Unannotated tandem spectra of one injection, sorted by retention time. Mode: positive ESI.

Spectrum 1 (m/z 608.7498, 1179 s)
177.1109, 100
133.0866, 87
144.0772, 52
166.0919, 30
221.1377, 23
175.0941, 20
377.2158, 17
283.1805, 16
239.1484, 15
421.2385, 14
337.1008, 13
188.1037, 13
325.2098, 12
211.0951, 12
237.1053, 11
481.2661, 11
137.0609, 11
327.2028, 10
349.1798, 10
347.1692, 10
199.0932, 9
399.2704, 9

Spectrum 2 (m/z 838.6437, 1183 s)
173.1525, 100
115.1128, 39
231.1973, 37
233.1762, 31
347.2703, 20
291.2165, 19
175.1308, 15
117.0883, 13
243.1736, 11
662.6039, 11
780.5565, 10
101.1009, 10
289.2438, 10
185.1310, 10
123.0422, 10
301.7273, 9
159.1393, 9
487.3396, 8
680.6338, 8
780.6038, 7
307.2430, 7
299.2448, 7

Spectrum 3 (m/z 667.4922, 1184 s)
173.1538, 100
175.1349, 30
233.1760, 28
337.1152, 25
197.0782, 25
371.2425, 25
365.1363, 21
339.1441, 21
195.0602, 19
351.2164, 19
338.1149, 19
665.3723, 18
115.1115, 18
307.2576, 17
231.1877, 17
335.1478, 16
102.0663, 15
243.1803, 15
116.1145, 14
117.0924, 14
185.1328, 14
665.4738, 14

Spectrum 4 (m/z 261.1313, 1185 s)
261.1297, 100
167.0725, 14
206.1039, 8
135.1156, 5
188.1095, 5
234.2246, 5
244.1302, 5

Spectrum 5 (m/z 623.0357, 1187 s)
623.0327, 100
540.0058, 100
477.9876, 38
558.0151, 37
393.9690, 21
475.9952, 17
413.9732, 17
541.0052, 14
455.9851, 13
351.9611, 12
415.9688, 11
289.9410, 10
331.9515, 8
177.1147, 7
559.0190, 7
290.9271, 6
329.9591, 6
133.0879, 5
311.9461, 5
411.9847, 5
269.9403, 5
291.9383, 4

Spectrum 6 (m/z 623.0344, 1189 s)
623.0320, 100
540.0057, 75
477.9882, 39
558.0148, 34
475.9938, 24
415.9710, 17
393.9732, 14
455.9868, 12
413.9775, 12
541.0051, 9
331.9525, 9
457.9846, 9
351.9594, 8
337.1074, 7
352.9452, 7
478.9927, 7
287.9437, 5
289.9403, 5
168.0031, 4
290.9279, 4
309.9480, 4
395.9688, 4

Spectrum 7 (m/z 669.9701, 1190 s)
669.9691, 100
173.1541, 21
185.1312, 18
337.1041, 10
115.1117, 8
231.1972, 8
445.3122, 8
429.2631, 8
347.2910, 8
181.0838, 7
622.0329, 7
307.2443, 6
203.1428, 6
138.0477, 6
667.3828, 6
251.0917, 5
354.1667, 5
322.7104, 5
543.3910, 5
435.2693, 5
131.0101, 5
365.1356, 5

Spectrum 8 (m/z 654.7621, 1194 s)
337.1029, 100
338.1071, 50
133.0870, 35
177.1123, 27
377.2201, 18
173.1535, 17
221.1376, 16
333.1875, 14
339.1158, 13
421.2341, 12
485.3382, 10
651.3594, 10
166.0927, 10
188.1040, 10
97.1029, 9
146.0948, 8
144.0756, 8
618.5624, 7
309.1896, 7
292.2375, 7
210.1136, 7
375.1995, 7

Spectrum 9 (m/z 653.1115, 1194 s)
337.1030, 100
338.1039, 22
221.1382, 17
177.1104, 15
188.1050, 13
283.1774, 10
133.0853, 9
331.1819, 7
377.2139, 5
175.0914, 5
232.1260, 4
365.1441, 4
651.3719, 4
209.0842, 4
525.2985, 4
211.0943, 4
207.7869, 4
144.0748, 3
636.5994, 3
333.1926, 3
343.2182, 3
311.1459, 3

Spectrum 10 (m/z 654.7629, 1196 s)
337.1037, 100
338.1076, 42
177.1123, 41
166.0901, 41
133.0858, 30
144.0768, 27
377.2177, 20
188.1046, 18
221.1354, 16
247.1541, 11
343.2164, 9
421.2562, 9
613.3492, 9
155.1013, 9
293.2138, 9
198.8629, 8
237.1102, 8
313.1276, 8
331.1861, 8
327.1988, 8
349.1833, 8
280.2633, 7

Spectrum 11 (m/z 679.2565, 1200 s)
365.1340, 100
337.1049, 36
366.1375, 27
677.4025, 14
677.4684, 12
663.4627, 11
656.7432, 9
607.3927, 9
357.1528, 8
119.0839, 8
495.2597, 8
138.0966, 7
369.2361, 7
268.1030, 6
559.1230, 6
608.3974, 6
233.1753, 5
552.3275, 5
164.1031, 5
413.1415, 5
322.1371, 5
335.1404, 5

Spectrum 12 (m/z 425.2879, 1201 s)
425.2879, 100
298.1612, 9
382.2195, 7
109.1052, 6
423.1880, 6
251.0332, 6
225.1290, 5
235.1298, 5
296.1522, 5
193.0847, 5
423.1334, 5
234.0109, 5
306.1861, 4
411.1939, 4
237.1137, 4
423.2785, 4
351.1731, 4
149.0201, 4
409.2811, 4
321.1423, 4
229.1433, 4
137.0533, 4

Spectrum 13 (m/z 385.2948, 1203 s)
385.2909, 100
383.2934, 10
165.0518, 9
267.1788, 8
280.1680, 7
137.0576, 7
325.1582, 7
327.1528, 7
140.9574, 6
171.1133, 6
230.1366, 6
237.1086, 6
278.0744, 6
309.0922, 6
383.3703, 6
123.1197, 6
273.1749, 6
315.2001, 6
281.1385, 5
167.0333, 5
217.0537, 5
383.2218, 5

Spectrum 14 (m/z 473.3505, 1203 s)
471.3266, 100
176.0089, 19
471.2636, 17
195.0978, 17
413.2593, 17
123.0401, 16
298.9785, 16
385.2200, 16
418.1045, 16
253.1049, 15
410.2240, 15
152.0454, 15
109.1133, 14
312.2050, 14
344.2140, 14
217.0432, 14
142.0793, 13
384.2299, 13
257.1795, 13
302.2948, 13
325.1756, 12
223.1022, 12

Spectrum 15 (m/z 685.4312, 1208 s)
685.4333, 100
216.9225, 19
177.1129, 13
166.0928, 12
210.1154, 12
226.9498, 10
124.0875, 10
221.1379, 9
615.4302, 8
358.2617, 8
175.1303, 8
329.1546, 8
133.0868, 8
377.2142, 8
173.1551, 7
412.8499, 7
283.1747, 6
683.4545, 6
419.2173, 6
428.3088, 6
455.3344, 6
420.8872, 6

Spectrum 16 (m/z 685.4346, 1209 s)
685.4302, 100
216.9229, 18
226.9574, 16
177.1117, 12
166.0873, 7
115.1108, 7
377.2267, 5
173.1564, 5
218.9224, 5
264.9220, 4
185.1307, 4
232.1336, 4
420.8865, 4
217.1069, 4
485.3548, 4
331.1743, 3
615.4217, 3
683.4031, 3
648.3971, 3
265.1457, 3
289.1336, 3
188.1001, 3

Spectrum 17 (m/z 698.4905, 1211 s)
698.4835, 100
188.1073, 10
173.1544, 9
226.9511, 9
144.0802, 8
133.0851, 7
231.1927, 6
251.0300, 5
233.1792, 5
630.5359, 5
218.9177, 5
177.1133, 4
158.9624, 4
166.0902, 4
232.1291, 4
210.1230, 4
288.7915, 4
179.0980, 4
283.1678, 4
117.0938, 3
365.1296, 3
362.9286, 3

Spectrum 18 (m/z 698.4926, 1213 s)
698.4857, 100
226.9517, 16
133.0857, 7
173.1525, 6
177.1149, 4
362.9230, 4
218.9168, 3
337.0930, 3
144.0761, 2
543.3857, 2
251.0371, 2
117.0901, 2
216.9178, 2
188.1009, 2
430.9174, 2
422.8903, 2
175.0932, 1
221.1369, 1
325.1469, 1
158.9643, 1
695.5035, 1
551.3090, 1

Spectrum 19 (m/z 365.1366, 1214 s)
365.1369, 100
158.9652, 58
162.0484, 12
244.0986, 11
226.9466, 10
137.0918, 9
229.0561, 8
291.2266, 8
193.0829, 8
261.1585, 7
123.0405, 6
276.2073, 6
297.2422, 6
251.1616, 6
295.1122, 6
223.1277, 6
280.9178, 6
301.0126, 6
240.0799, 5
249.1210, 5
251.0954, 5
231.0589, 5

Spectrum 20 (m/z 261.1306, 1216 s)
261.1304, 100
205.1095, 6
202.0939, 6

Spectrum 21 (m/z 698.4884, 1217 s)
698.4860, 100
226.9505, 12
362.9286, 4
158.9638, 3
173.1530, 3
218.9188, 2
214.1554, 2
430.9157, 2
177.1128, 2
137.0590, 1
216.9246, 1
352.8980, 1
294.9393, 1
166.0929, 1
251.0364, 1
696.0643, 1
695.9510, 1
630.5443, 1
420.8770, 1
429.2734, 1
375.2005, 1
227.9529, 1

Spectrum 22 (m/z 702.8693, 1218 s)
226.9513, 100
699.4921, 24
158.9635, 24
698.9872, 18
362.9269, 12
700.1041, 11
700.4445, 10
700.7701, 9
699.9919, 9
700.4817, 8
701.1066, 4
294.9397, 4
430.9150, 3
228.9568, 2
698.4816, 2
498.8956, 2
566.8843, 2
251.0341, 2
216.9186, 2
133.0852, 1
227.9506, 1
377.2409, 1

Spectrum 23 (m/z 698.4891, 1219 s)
698.4879, 100
226.9510, 22
430.9152, 5
158.9635, 4
362.9272, 4
218.9193, 2
173.1546, 2
216.9224, 2
294.9381, 2
227.9523, 2
210.1133, 1
498.8976, 1
527.3947, 1
144.0777, 1
288.1014, 1
231.1974, 1
695.4460, 1
490.8682, 1
251.0298, 1
216.0999, 1
279.8190, 1
132.9872, 1

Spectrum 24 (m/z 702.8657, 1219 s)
226.9507, 100
158.9642, 23
698.9904, 21
699.4809, 20
362.9243, 17
699.9918, 13
700.1034, 9
430.9130, 8
700.4357, 7
700.4901, 5
700.7723, 4
701.1052, 4
227.9456, 3
294.9395, 3
698.4919, 2
498.8969, 2
300.9950, 1
216.9215, 1
175.0322, 1
377.2512, 1
107.0712, 1
700.6525, 1

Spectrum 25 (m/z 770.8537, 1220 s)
226.9507, 100
362.9269, 26
430.9099, 18
158.9633, 16
294.9373, 5
498.8987, 4
352.8978, 2
159.9688, 2
566.8886, 2
227.9478, 2
363.9290, 1
631.4194, 1
488.8695, 1

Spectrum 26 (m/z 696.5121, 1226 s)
226.9527, 100
115.1136, 31
216.9232, 31
177.1129, 30
173.1570, 25
133.0884, 22
218.9276, 19
311.2935, 18
251.0319, 17
291.2175, 17
156.0428, 17
381.1614, 15
227.9565, 14
352.8940, 14
362.9246, 14
385.1539, 14
513.3860, 14
134.0208, 14
467.3114, 13
501.2580, 13
679.4730, 13
559.5156, 13

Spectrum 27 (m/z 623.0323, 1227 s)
623.0298, 100
540.0030, 65
477.9894, 24
558.0177, 21
455.9866, 19
393.9672, 18
475.9924, 13
331.9567, 13
269.9381, 12
216.9222, 12
413.9787, 11
541.0036, 11
204.9740, 8
351.9623, 7
158.9734, 7
415.9777, 7
457.9835, 6
353.9549, 6
226.9548, 6
287.9454, 6
411.9770, 6
123.9971, 5

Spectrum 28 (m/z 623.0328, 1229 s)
623.0312, 100
540.0065, 66
477.9908, 35
558.0215, 18
393.9660, 15
475.9934, 14
331.9527, 13
541.0076, 11
455.9887, 11
413.9753, 10
351.9596, 9
457.9844, 9
353.9575, 7
415.9712, 7
395.9608, 7
333.9479, 7
289.9454, 6
349.9665, 6
559.0386, 5
478.9865, 5
247.9312, 5
267.9430, 4

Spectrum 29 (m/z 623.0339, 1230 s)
623.0304, 100
540.0062, 79
477.9855, 29
558.0159, 29
393.9690, 22
475.9904, 18
351.9553, 16
455.9869, 16
415.9721, 14
331.9499, 13
413.9727, 11
541.0036, 11
457.9825, 6
311.9463, 6
309.9531, 6
478.9890, 5
373.9625, 5
274.9279, 5
349.9611, 5
289.9370, 5
269.9345, 5
291.9399, 4

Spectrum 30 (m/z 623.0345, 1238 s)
540.0053, 100
623.0319, 95
558.0155, 39
477.9890, 34
393.9696, 26
475.9919, 22
455.9863, 18
415.9738, 13
331.9522, 12
413.9764, 12
541.0056, 10
457.9801, 7
351.9584, 6
353.9538, 5
289.9410, 5
395.9665, 5
287.9464, 4
559.0236, 4
309.9517, 4
373.9615, 4
602.0273, 4
329.9539, 4

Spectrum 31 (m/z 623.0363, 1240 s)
623.0312, 100
540.0056, 82
477.9902, 28
558.0186, 26
455.9858, 19
393.9706, 18
475.9940, 15
541.0101, 10
415.9729, 10
413.9774, 7
331.9564, 7
351.9637, 6
478.9853, 5
289.9425, 5
291.9380, 4
457.9825, 4
333.9477, 4
395.9662, 4
125.9914, 4
352.9407, 4
290.9287, 3
311.9483, 3

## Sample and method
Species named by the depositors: Colostethus panamansis
Mass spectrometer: maXis
Extract: ethyl acetate
Setting: ventral skin
Medium: R2A broth
Study: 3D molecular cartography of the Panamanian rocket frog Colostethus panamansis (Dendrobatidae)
